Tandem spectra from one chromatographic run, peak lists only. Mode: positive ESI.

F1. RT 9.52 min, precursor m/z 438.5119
strong (>30%): 438.510
weak (<5%): 322.873 371.164

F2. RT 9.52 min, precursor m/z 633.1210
strong (>30%): 158.967 226.956 616.555 616.755 616.961 617.160 620.359 620.530 620.694 620.863 630.699 631.036 631.373 633.115

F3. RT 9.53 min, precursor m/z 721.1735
strong (>30%): 380.253 409.274 438.297 447.299 467.315 496.340 696.008 696.204 704.611 704.815 705.014 705.215 719.081 721.171

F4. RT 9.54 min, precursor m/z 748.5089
strong (>30%): 725.512 725.848 726.179 726.512
medium (5-30%): 705.016 705.214 722.425 722.624 731.228 731.434 731.633 732.179 732.433 744.859

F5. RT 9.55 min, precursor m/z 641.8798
strong (>30%): 616.760 616.958 620.527 620.694 620.866 625.363 625.568 625.766 625.964 627.698 627.866 628.033 628.199
medium (5-30%): 622.114

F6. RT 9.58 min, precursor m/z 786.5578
strong (>30%): 786.556
medium (5-30%): 757.652 783.867 784.069 784.263 784.461 784.667
weak (<5%): 226.956 722.816 732.183 740.242 748.852 757.854 758.055

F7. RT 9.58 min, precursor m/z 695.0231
strong (>30%): 669.590 669.797 678.197 678.399 678.598 678.795 678.999
medium (5-30%): 226.955 651.977 652.185 669.388 669.996 672.059 692.411

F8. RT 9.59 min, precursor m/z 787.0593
strong (>30%): 787.058
medium (5-30%): 784.064 784.269 784.461 784.667 785.547
weak (<5%): 166.095 466.865 722.623 749.055 753.935 754.448 757.846 783.866

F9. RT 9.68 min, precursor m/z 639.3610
strong (>30%): 625.365 625.565 625.766 625.972 627.865 628.030 628.204 636.944 637.195 637.446
medium (5-30%): 613.186 613.356 613.526 628.369

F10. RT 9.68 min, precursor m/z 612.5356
strong (>30%): 144.080 591.351 598.357 598.515 598.675 598.951 599.148 599.347 599.547 606.195 610.857
medium (5-30%): 177.114 591.173 598.843

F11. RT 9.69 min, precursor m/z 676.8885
strong (>30%): 660.587 660.785 660.985 661.184 661.390 664.890 674.727
medium (5-30%): 652.176 657.387 664.393 664.557 664.717 675.062 675.382

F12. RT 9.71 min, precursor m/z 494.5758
strong (>30%): 494.576
medium (5-30%): 158.968 226.957
weak (<5%): 90.979 184.894 270.322 492.474 492.567

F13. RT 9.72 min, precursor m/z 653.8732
strong (>30%): 651.784 651.981 652.179
medium (5-30%): 625.364 628.034 628.201 642.537 642.709 642.876 642.979 643.179 643.376 643.580 650.382

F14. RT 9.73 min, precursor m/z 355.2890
strong (>30%): 355.289
medium (5-30%): 80.950 90.979 216.927
weak (<5%): 82.947 184.892

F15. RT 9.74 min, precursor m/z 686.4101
strong (>30%): 660.585 660.788 660.986 669.391 669.591 669.794 669.994 671.898 672.059
medium (5-30%): 643.180 664.729 666.386 672.233 679.406

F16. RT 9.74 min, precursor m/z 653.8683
strong (>30%): 651.779 651.980 652.181
medium (5-30%): 625.363 625.561 625.765 642.543 642.709 642.877 642.973 643.042 643.181 643.376 650.377

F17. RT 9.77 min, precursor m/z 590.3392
strong (>30%): 587.564 588.563 590.345
medium (5-30%): 144.078 226.956 252.879 320.870 576.328 576.492 576.662 577.004 587.005 587.344 587.677

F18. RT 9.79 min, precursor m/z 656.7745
strong (>30%): 642.543 642.709 642.873 642.974 643.180 643.372 643.571 654.883 655.129
medium (5-30%): 635.193 635.373 635.535 642.370 643.776

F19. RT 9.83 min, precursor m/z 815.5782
strong (>30%): 815.576
weak (<5%): 157.126 158.965 226.954 447.303 505.348 757.856 776.201 797.970 798.211 798.731 802.276 813.470

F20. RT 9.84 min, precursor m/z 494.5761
strong (>30%): 494.576
medium (5-30%): 158.968 226.955
weak (<5%): 90.978 184.893 492.554

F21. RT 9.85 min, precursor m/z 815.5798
strong (>30%): 815.579
weak (<5%): 226.957 505.354 696.411 722.423 754.200 757.637 758.054 766.457 776.195 797.963 798.473 801.876 813.221

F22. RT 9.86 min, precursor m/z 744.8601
strong (>30%): 725.511 725.847 743.187 744.861
medium (5-30%): 705.021 722.226 722.428 726.185 731.028 731.230 731.431 731.633 732.438 742.934

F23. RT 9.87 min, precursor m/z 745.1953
strong (>30%): 725.511 725.846 745.194
medium (5-30%): 226.957 710.169 722.422 726.182 726.516 731.234 731.429 731.638 742.937 743.193 743.437

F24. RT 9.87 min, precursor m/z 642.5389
strong (>30%): 620.527 625.566 625.765 627.871 628.036 628.196 635.205 642.546
medium (5-30%): 616.758 616.956 620.358 620.697 625.368 635.371

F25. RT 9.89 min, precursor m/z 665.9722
strong (>30%): 226.956 642.541 642.710 643.178 643.375 651.778 651.981 652.177 652.385 657.220 657.392 657.550 664.393 665.969

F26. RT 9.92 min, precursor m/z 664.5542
strong (>30%): 634.371 634.565 642.539 649.878 650.217 651.780 651.983 652.182 652.382 660.991 661.188 661.393 661.592 664.558

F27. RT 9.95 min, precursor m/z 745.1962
strong (>30%): 745.196
medium (5-30%): 725.514 725.850 726.181 731.225 742.939 743.187 743.438 743.688
weak (<5%): 226.955 722.427 726.512 731.030 731.437

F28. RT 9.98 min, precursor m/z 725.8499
strong (>30%): 725.848
medium (5-30%): 695.816 696.012 696.210 696.415 713.419 713.620 713.822 714.021 722.426 722.627 722.827 723.030
weak (<5%): 722.225

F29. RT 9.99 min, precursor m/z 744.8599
strong (>30%): 744.860
medium (5-30%): 714.022 725.512 725.846 726.184 731.037 731.226 742.935 743.189
weak (<5%): 467.323 705.017 731.427 731.630 741.576

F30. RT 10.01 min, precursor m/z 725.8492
strong (>30%): 725.849
medium (5-30%): 226.956 695.815 696.010 696.205 713.416 713.619 713.817 722.227 722.424 722.627 722.828 723.025 723.231

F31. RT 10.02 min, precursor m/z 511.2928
strong (>30%): 142.941 508.591 509.599
medium (5-30%): 129.988 158.968 226.956

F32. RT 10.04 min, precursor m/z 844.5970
strong (>30%): 841.935 842.270 844.600
medium (5-30%): 841.601 842.504 842.604 842.947
weak (<5%): 226.956 766.866 809.226 842.049 842.159 842.748 843.002

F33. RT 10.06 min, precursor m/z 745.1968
strong (>30%): 745.196
weak (<5%): 226.956 262.260 714.025 725.515 725.851 726.185 731.235 731.431 731.628 742.939 743.190 743.434 743.688

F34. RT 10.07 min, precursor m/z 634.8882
strong (>30%): 158.967 226.956 620.530
medium (5-30%): 90.977 607.759 613.526 620.360 620.692 620.865 625.572 628.039 632.867 633.121 633.372

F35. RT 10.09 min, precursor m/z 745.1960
strong (>30%): 745.197
weak (<5%): 226.957 438.299 704.816 705.018 725.513 725.848 731.020 731.235 731.430 731.634 742.941 743.192 743.437

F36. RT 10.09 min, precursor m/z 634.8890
strong (>30%): 158.967 226.956
medium (5-30%): 608.155 613.191 613.365 620.536 620.697 620.863 621.037 625.361 628.025 632.875 633.115 633.367

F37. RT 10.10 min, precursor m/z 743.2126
strong (>30%): 226.956 713.414 713.624 713.826 731.229 739.836 740.036 740.240 740.435 740.640
medium (5-30%): 714.019 731.433 731.631 740.849

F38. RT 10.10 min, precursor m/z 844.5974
strong (>30%): 841.933 842.266 844.602
medium (5-30%): 226.953 841.603 842.003 842.499 842.596 842.749 842.938
weak (<5%): 158.969 748.850 809.463 841.829

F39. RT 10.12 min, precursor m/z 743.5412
strong (>30%): 467.318 687.408 713.624 713.823 714.026 731.037 731.237 731.429 731.642 739.837 740.039 740.242 740.439 740.635

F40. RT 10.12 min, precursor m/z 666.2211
strong (>30%): 226.956 642.711 651.777 651.981 652.186 652.381 657.387 663.505 664.502 664.558 666.220
medium (5-30%): 642.973 643.182 657.211

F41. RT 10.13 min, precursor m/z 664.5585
strong (>30%): 650.047 651.780 651.984 652.186 660.988 661.186 664.556
medium (5-30%): 634.168 634.365 642.542 642.716 650.213 652.388 661.393

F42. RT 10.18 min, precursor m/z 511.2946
strong (>30%): 142.941 508.592
medium (5-30%): 509.597
weak (<5%): 129.990 158.964 252.887 509.267 509.494

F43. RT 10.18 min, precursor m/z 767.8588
strong (>30%): 226.957 744.862 745.196 745.534 745.867
medium (5-30%): 158.965 362.933 731.432 740.046 740.242 746.199 764.948 765.197 765.455

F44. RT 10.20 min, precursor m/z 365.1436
strong (>30%): 90.979 158.967 365.143
medium (5-30%): 161.020 226.955

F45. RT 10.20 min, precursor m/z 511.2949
strong (>30%): 142.942 508.590
medium (5-30%): 90.979 144.938 158.967 509.495 509.594

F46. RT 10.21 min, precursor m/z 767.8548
strong (>30%): 744.862 745.197 745.531 745.866
medium (5-30%): 226.957 362.932 430.922 746.199 764.955 765.207 766.258
weak (<5%): 731.431 740.238 757.847

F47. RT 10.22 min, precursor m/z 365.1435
strong (>30%): 90.978 158.968 365.143
medium (5-30%): 226.957
weak (<5%): 184.893

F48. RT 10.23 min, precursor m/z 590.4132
strong (>30%): 142.941 590.413
medium (5-30%): 587.561 588.840
weak (<5%): 158.968 184.893 218.925 226.957 252.880 511.300 587.004 587.357 588.528 588.570

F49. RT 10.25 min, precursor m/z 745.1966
strong (>30%): 745.197
weak (<5%): 226.956 409.276 438.295 438.802 447.306 467.321 496.841 525.361 554.381 731.238 731.439 743.188 743.443

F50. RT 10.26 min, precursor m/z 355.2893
strong (>30%): 355.289
medium (5-30%): 90.978 158.966 216.929
weak (<5%): 82.949

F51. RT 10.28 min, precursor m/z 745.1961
strong (>30%): 745.197
weak (<5%): 380.252 438.299 438.800 467.320 496.339 722.426 731.228 731.435 737.529 742.942 743.182 743.436 743.684

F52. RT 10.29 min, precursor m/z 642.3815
strong (>30%): 164.925 620.525 620.704 625.361 625.565 625.766 625.972 626.170 627.865 628.031 628.198 635.203 635.366 642.380

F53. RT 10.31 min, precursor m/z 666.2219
strong (>30%): 226.956 651.980 652.184 652.581 664.393 664.557 666.224
medium (5-30%): 158.969 642.547 643.183 651.777 652.378 657.549 663.486

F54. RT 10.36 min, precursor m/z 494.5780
strong (>30%): 494.577
medium (5-30%): 90.980 158.969 226.957
weak (<5%): 242.292 492.464

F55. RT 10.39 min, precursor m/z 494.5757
strong (>30%): 494.578
medium (5-30%): 90.978 158.968 226.954
weak (<5%): 184.893 242.291 270.324 492.562

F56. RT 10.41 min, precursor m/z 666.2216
strong (>30%): 158.968 226.955 651.986 652.182 663.479 664.559 666.222
medium (5-30%): 642.545 642.882 643.172 651.784 652.584 657.227 664.486

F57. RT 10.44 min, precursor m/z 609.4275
strong (>30%): 609.427
medium (5-30%): 226.957 265.969 605.867 606.024 606.185 607.758
weak (<5%): 129.991 144.079 200.959 598.513 598.948 599.349 606.349

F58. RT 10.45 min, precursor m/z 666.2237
strong (>30%): 158.967 226.957 651.986 652.182 664.563 666.224
medium (5-30%): 642.550 643.373 651.784 652.387 657.215 657.382 663.479 664.392

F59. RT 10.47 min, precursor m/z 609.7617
strong (>30%): 609.762
medium (5-30%): 226.956 598.521 598.859 598.947 607.756 607.953 608.159
weak (<5%): 90.977 200.959 598.686 599.032 599.349 606.527

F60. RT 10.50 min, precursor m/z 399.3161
strong (>30%): 399.316
medium (5-30%): 129.990
weak (<5%): 397.301 397.340

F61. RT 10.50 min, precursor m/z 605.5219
strong (>30%): 603.508 605.526
medium (5-30%): 129.990 226.956 265.969 321.248 323.263 324.266 602.498
weak (<5%): 158.968 197.978 322.246 589.093 590.739

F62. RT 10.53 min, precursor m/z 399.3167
strong (>30%): 399.318
medium (5-30%): 90.977 129.990
weak (<5%): 158.967 265.965 379.323

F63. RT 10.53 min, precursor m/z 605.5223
strong (>30%): 323.262 603.511 605.524
medium (5-30%): 129.990 265.968 321.249 324.269
weak (<5%): 158.969 197.978 226.955 322.250 590.141 590.353 602.499

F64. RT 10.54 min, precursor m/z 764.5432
strong (>30%): 744.861 745.196 745.531 745.866 764.545
medium (5-30%): 158.967 216.926 226.955 627.504 722.426 746.200 749.048
weak (<5%): 218.925 732.181

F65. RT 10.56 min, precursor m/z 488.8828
strong (>30%): 226.955 487.371
medium (5-30%): 80.949 90.979 129.991 158.967 216.926 218.923 222.911 487.299

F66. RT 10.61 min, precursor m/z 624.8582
strong (>30%): 622.042
medium (5-30%): 226.957 540.016 623.044
weak (<5%): 158.968 216.927 218.925 393.976 456.000 476.006 477.999 541.021 558.029 607.960

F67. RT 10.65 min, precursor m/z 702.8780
strong (>30%): 226.956
medium (5-30%): 90.979 158.967 362.936 652.185 660.591 678.188 678.602 678.805 687.007 687.207 687.409 687.607 687.808

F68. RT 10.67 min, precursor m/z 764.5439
strong (>30%): 764.545
medium (5-30%): 226.957 744.866 745.198 745.533
weak (<5%): 158.968 216.925 218.925 438.295 496.343 699.506 745.866 746.195 762.162

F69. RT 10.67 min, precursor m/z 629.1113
strong (>30%): 629.108
medium (5-30%): 158.967 218.923 226.956 606.192 616.560 616.753 616.964 620.700 625.564 625.759 625.965 626.366 626.869

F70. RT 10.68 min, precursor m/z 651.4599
strong (>30%): 158.968 226.957 337.112 634.373 649.883 651.462
medium (5-30%): 625.571 627.862 628.036 628.782 629.111 642.540 648.375 649.724

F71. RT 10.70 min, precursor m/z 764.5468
strong (>30%): 764.546
medium (5-30%): 226.955 744.862 745.196 745.533
weak (<5%): 158.968 216.928 218.926 496.344 699.512 745.871 746.191 748.842 749.250

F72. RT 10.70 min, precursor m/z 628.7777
strong (>30%): 628.774
medium (5-30%): 158.967 218.926 226.954 617.161 625.368 625.517 625.567 625.766 625.966 626.168 626.369 626.865
weak (<5%): 616.768

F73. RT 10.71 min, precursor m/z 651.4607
strong (>30%): 158.967 226.956 337.112 628.777 629.111 642.546 649.885 651.461
medium (5-30%): 625.563 625.771 629.444 634.577 634.779 642.715

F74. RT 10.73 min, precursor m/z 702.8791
strong (>30%): 226.956
medium (5-30%): 90.980 158.968 294.945 362.935 660.793 678.397 678.809 679.402 687.006 687.208 687.409 687.602 699.504

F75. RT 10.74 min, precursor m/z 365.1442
strong (>30%): 90.979 158.968 365.146
medium (5-30%): 226.958
weak (<5%): 105.036 184.891

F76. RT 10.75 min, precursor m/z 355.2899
strong (>30%): 355.290
medium (5-30%): 90.979 158.966 216.930

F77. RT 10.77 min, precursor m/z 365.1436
strong (>30%): 90.978 158.966 226.956 365.144
medium (5-30%): 243.103

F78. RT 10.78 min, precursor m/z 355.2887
strong (>30%): 355.289
medium (5-30%): 90.979 158.970
weak (<5%): 80.947 216.929

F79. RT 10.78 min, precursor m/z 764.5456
strong (>30%): 764.545
medium (5-30%): 226.957
weak (<5%): 158.968 216.928 218.924 380.255 467.319 496.345 525.364 722.435 722.638 744.867 745.196 745.524

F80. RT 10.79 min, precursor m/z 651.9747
strong (>30%): 226.955 337.112 649.887 651.966
medium (5-30%): 625.361 625.770 628.026 628.779 629.113 629.448 649.718 650.052 650.226 650.381

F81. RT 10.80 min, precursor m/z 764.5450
strong (>30%): 764.546
weak (<5%): 158.968 216.929 218.926 226.956 354.905 409.274 438.300 496.338 525.368 554.381 744.861 745.203 745.538

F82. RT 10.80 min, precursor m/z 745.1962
strong (>30%): 745.199
medium (5-30%): 158.967 226.956 265.968 704.823 705.017 714.027 722.433 731.033 731.429 743.189 743.439
weak (<5%): 696.010 713.832

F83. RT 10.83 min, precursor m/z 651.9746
strong (>30%): 226.958 337.113 651.970
medium (5-30%): 90.977 158.968 625.770 628.775 642.704 648.461 648.792 649.885 650.047 650.219 650.377

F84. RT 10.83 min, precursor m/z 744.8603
strong (>30%): 226.956 265.969 744.860
medium (5-30%): 158.967 216.929 687.604 704.822 705.011 705.221 731.037 731.242 731.438 742.939 743.184

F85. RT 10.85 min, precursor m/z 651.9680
strong (>30%): 337.111 648.454 651.971
medium (5-30%): 158.967 226.956 243.947 625.571 628.210 648.379 648.791 649.127 649.887 650.046 650.217

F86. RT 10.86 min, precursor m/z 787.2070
strong (>30%): 764.212 764.544 764.880 765.217
medium (5-30%): 158.968 226.956 243.948 362.932 764.132 765.547 765.875 783.887
weak (<5%): 731.235 784.274

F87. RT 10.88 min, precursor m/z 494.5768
strong (>30%): 494.577
medium (5-30%): 90.978 158.968 226.956

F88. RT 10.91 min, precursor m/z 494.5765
strong (>30%): 494.578
medium (5-30%): 90.978 158.967 226.956
weak (<5%): 492.470 492.563

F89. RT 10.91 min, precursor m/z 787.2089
strong (>30%): 764.211 764.546 764.879 765.213
medium (5-30%): 226.957 765.548
weak (<5%): 90.978 158.968 242.929 243.944 731.225 765.880 783.893 784.233

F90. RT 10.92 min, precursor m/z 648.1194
strong (>30%): 648.123
medium (5-30%): 158.967 226.956 243.946 337.112 409.275 627.867 634.171 634.366 634.574 634.772 635.208 635.370 635.540

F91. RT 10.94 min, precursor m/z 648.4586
strong (>30%): 648.458
medium (5-30%): 158.966 226.956 243.944 337.111 634.370 634.570 635.041 635.203 635.375 635.540
weak (<5%): 242.928 627.706 646.552

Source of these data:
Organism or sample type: Homo sapiens
Instrument: impact
Material: Urine
Method: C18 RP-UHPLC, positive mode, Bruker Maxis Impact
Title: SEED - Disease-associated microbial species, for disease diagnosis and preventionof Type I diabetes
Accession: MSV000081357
